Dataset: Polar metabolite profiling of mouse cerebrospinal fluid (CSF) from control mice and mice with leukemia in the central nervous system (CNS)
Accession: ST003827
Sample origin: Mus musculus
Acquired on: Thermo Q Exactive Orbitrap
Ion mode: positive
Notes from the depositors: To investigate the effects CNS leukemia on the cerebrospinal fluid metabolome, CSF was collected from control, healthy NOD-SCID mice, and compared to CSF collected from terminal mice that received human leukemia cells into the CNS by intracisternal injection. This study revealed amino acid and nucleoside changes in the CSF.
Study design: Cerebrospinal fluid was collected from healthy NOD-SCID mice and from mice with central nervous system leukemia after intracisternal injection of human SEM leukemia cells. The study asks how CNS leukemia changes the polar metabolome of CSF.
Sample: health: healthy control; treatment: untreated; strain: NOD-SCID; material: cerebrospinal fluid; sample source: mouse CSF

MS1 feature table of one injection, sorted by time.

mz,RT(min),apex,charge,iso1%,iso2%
689.773,17.38,5.3e5,-,-,-
634.848,17.38,5.2e5,-,-,-
907.275,17.38,4.9e5,-,-,-
677.310,17.38,4.6e5,-,-,-
899.727,17.38,4.5e5,-,-,-
477.845,17.38,4.4e5,-,-,-
666.320,17.38,4.3e5,-,-,-
72.758,17.38,3.4e5,-,-,-
885.293,17.38,3.3e5,-,-,-
208.943,17.38,2.8e5,-,-,-
70.315,17.38,2.6e5,-,-,-
86.974,17.38,2.5e5,-,-,-
100.751,17.38,2.5e5,-,-,-
100.752,17.38,2.0e5,-,-,-
758.818,17.40,1.3e6,-,-,-
581.836,17.40,1.3e6,-,-,-
643.836,17.40,1.2e6,-,-,-
876.274,17.40,7.2e5,-,-,-
128.964,17.40,6.8e5,-,-,-
721.776,17.40,6.7e5,1,52,-
854.292,17.40,6.0e5,-,-,-
527.885,17.40,5.1e5,-,-,-
825.267,17.40,4.1e5,-,-,-
213.146,17.40,3.8e5,-,-,-
655.329,17.40,3.8e5,-,-,-
423.879,17.40,3.2e5,-,-,-
403.884,17.43,1.5e6,-,-,-
803.284,17.43,4.3e5,-,-,-
234.901,17.43,3.6e5,-,-,-
128.972,17.43,2.3e5,-,-,-
382.878,17.46,1.3e6,-,-,-
845.776,17.46,5.3e5,-,-,-
700.795,17.46,4.7e5,-,-,-
827.740,17.46,4.5e5,-,-,-
298.921,17.46,3.6e5,-,-,-
969.777,17.46,2.8e5,-,-,-
234.823,17.46,2.5e5,-,-,-
448.863,17.46,2.0e5,-,-,-
866.725,17.48,5.7e5,-,-,-
761.794,17.48,5.7e5,-,-,-
